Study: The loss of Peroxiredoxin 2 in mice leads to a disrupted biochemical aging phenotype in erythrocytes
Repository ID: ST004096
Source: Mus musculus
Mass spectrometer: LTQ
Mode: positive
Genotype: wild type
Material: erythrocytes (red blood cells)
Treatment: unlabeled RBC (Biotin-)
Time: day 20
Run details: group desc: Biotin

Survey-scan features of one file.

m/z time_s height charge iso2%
394.5 341 1.2e5 - -
756.5 342 3.2e5 1 19
391.1 342 1.3e5 - -
419.1 342 1.6e5 1 -
563.4 342 1.1e5 1 -
754.5 342 1.0e5 1 -
411.2 342 8.7e4 - -
470.2 343 2.0e6 1 6
475.5 343 3.7e5 1 8
732.5 343 1.7e5 1 -
453.2 343 1.2e5 - -
417.4 343 1.4e5 1 -
826.5 343 8.4e4 - -
832.4 344 1.3e5 1 -
810.6 344 1.1e5 - -
729.5 344 9.4e4 1 -
760.5 344 1.2e6 1 12
548.1 344 3.1e5 1 -
794.3 344 1.9e5 1 28
839.4 346 8.8e4 - -
839.9 347 9.9e4 - -
784.5 348 2.3e5 1 -
484.2 348 6.0e5 1 6
489.4 348 1.2e5 1 -
782.5 349 1.8e6 1 -
804.5 350 3.8e5 1 -
181.0 350 1.1e5 - -
370.0 351 2.1e5 1 12
359.3 351 2.6e5 1 -
394.4 351 9.7e4 - -
198.1 352 8.9e4 - -
832.5 352 2.5e5 1 26
419.2 352 9.0e4 - -
173.0 352 8.9e4 - -
810.5 352 5.8e5 1 17
102.2 352 2.9e5 1 -
830.5 352 1.8e5 1 -
808.5 353 5.2e5 1 -
768.3 353 1.9e5 - -
786.5 353 8.4e4 - -
498.1 354 1.2e5 1 11
391.0 354 1.5e6 1 5
797.4 354 4.4e5 1 15
449.9 354 2.9e5 1 9
796.5 354 2.8e5 - -
407.5 354 2.8e5 1 -
413.3 354 2.6e5 1 7
798.1 354 2.6e5 - -
804.1 354 1.5e5 - -
802.5 354 1.3e5 - -
769.4 354 8.8e4 1 -
780.5 358 4.2e5 1 -
418.4 359 2.8e5 - -
826.5 359 2.7e5 - -
758.5 360 3.3e6 1 14
805.3 360 4.2e7 - -
411.6 360 3.2e6 1 -
810.3 360 1.8e6 - -
801.9 360 3.9e5 - -
495.8 360 1.3e5 1 -
408.5 360 1.2e5 - -
794.5 360 1.1e5 1 -
825.7 360 8.3e4 - -
395.1 361 3.2e7 1 3
811.0 361 8.1e6 1 16
808.5 361 1.6e6 - -
453.9 361 9.9e5 1 3
802.9 361 9.0e5 - -
408.9 361 3.1e5 - -
762.0 361 2.8e5 - -
748.4 361 1.5e5 1 -
800.7 361 9.3e4 - -
784.5 361 1.4e6 1 -
762.5 361 9.6e5 1 12
787.5 361 4.4e5 - -
409.4 361 3.7e5 - -
705.5 361 3.0e5 1 15
790.6 361 1.0e5 - -
796.4 361 9.1e4 1 -
768.5 361 8.9e4 1 -
411.1 362 1.9e6 - -
412.0 362 1.2e6 1 -
410.2 362 9.1e5 - -
417.4 362 9.1e5 - -
827.5 362 1.4e5 - -
407.5 362 1.0e5 - -
453.3 362 1.5e5 - -
161.0 363 1.2e5 - -
198.2 364 1.3e5 - -
786.5 364 6.5e5 - -
813.5 364 1.4e5 - -
827.4 366 1.1e5 - -
824.5 366 8.8e4 - -
409.0 366 3.8e5 - -
174.2 366 9.8e4 - -
204.7 367 4.0e5 - -
172.9 367 7.8e5 - -
174.9 367 4.8e5 - -
177.0 367 2.9e5 - -
206.7 367 2.0e5 - -
810.8 368 2.9e5 - -
359.3 368 2.3e5 - -
391.1 368 1.7e5 1 -
805.3 368 1.4e5 - -
204.0 368 1.3e5 - -
809.6 368 1.2e5 - -
206.0 368 1.2e5 - -
354.2 368 7.3e5 1 -
208.1 368 9.7e4 - -
811.6 369 1.6e5 1 -
484.1 369 1.2e5 - -
176.0 369 1.1e5 - -
788.5 370 1.9e5 1 -
810.5 370 8.4e4 - -
208.7 370 1.9e5 - -
766.5 370 2.1e5 1 21
163.1 371 8.5e4 - -
148.9 371 5.9e5 - -
180.7 372 1.2e6 - -
194.8 372 3.9e5 - -
412.5 372 1.4e5 1 -
784.5 373 9.3e5 - -
666.3 373 1.1e5 1 -
186.9 374 1.3e5 - -
101.2 374 1.2e5 - -
155.0 374 9.2e4 - -
423.1 375 2.5e5 1 20
796.5 375 8.4e4 1 -
435.3 375 2.7e5 - -
856.9 375 1.3e5 1 -
811.4 375 9.0e4 - -
419.0 376 1.2e6 1 8
102.2 376 4.1e5 - -
180.1 376 2.6e5 - -
435.9 376 1.7e5 1 -
855.0 376 1.1e5 1 -
810.3 376 9.8e4 - -
441.4 376 9.6e4 1 16
853.2 376 3.0e5 - -
434.0 376 1.4e5 - -
829.4 376 2.3e5 - -
417.4 376 2.0e5 - -
826.1 376 1.7e5 - -
812.3 376 1.4e5 1 16
805.5 376 1.3e5 - -
852.7 376 1.1e5 - -
835.3 376 8.8e4 1 -
164.9 377 5.2e5 - -
200.9 377 1.4e5 - -
196.8 377 2.5e5 - -
453.9 378 8.9e4 1 -
198.8 378 3.1e5 - -
167.0 378 1.4e5 - -
246.1 378 8.8e4 1 21
174.1 378 8.3e4 - -
172.1 379 8.6e4 - -
166.1 380 9.2e4 - -
169.1 380 1.3e5 - -
336.8 381 1.7e5 - -
150.1 381 1.0e5 - -
168.1 382 1.1e5 - -
151.1 383 3.2e5 - -
135.2 383 2.4e5 - -
198.1 383 1.9e5 - -
152.1 383 1.3e5 - -
185.1 383 1.0e5 - -
184.1 383 9.0e4 - -
195.8 384 1.2e6 - -
164.0 386 2.4e5 - -
324.3 386 1.5e5 - -
193.9 388 1.0e5 - -
279.0 391 1.3e5 - -
209.8 397 1.8e5 - -
148.1 399 1.7e5 - -
182.0 399 1.2e5 - -
127.2 399 1.0e5 - -
147.1 399 9.4e4 - -
129.1 399 8.3e4 - -
148.1 420 1.0e5 - -
148.1 445 1.3e5 - -
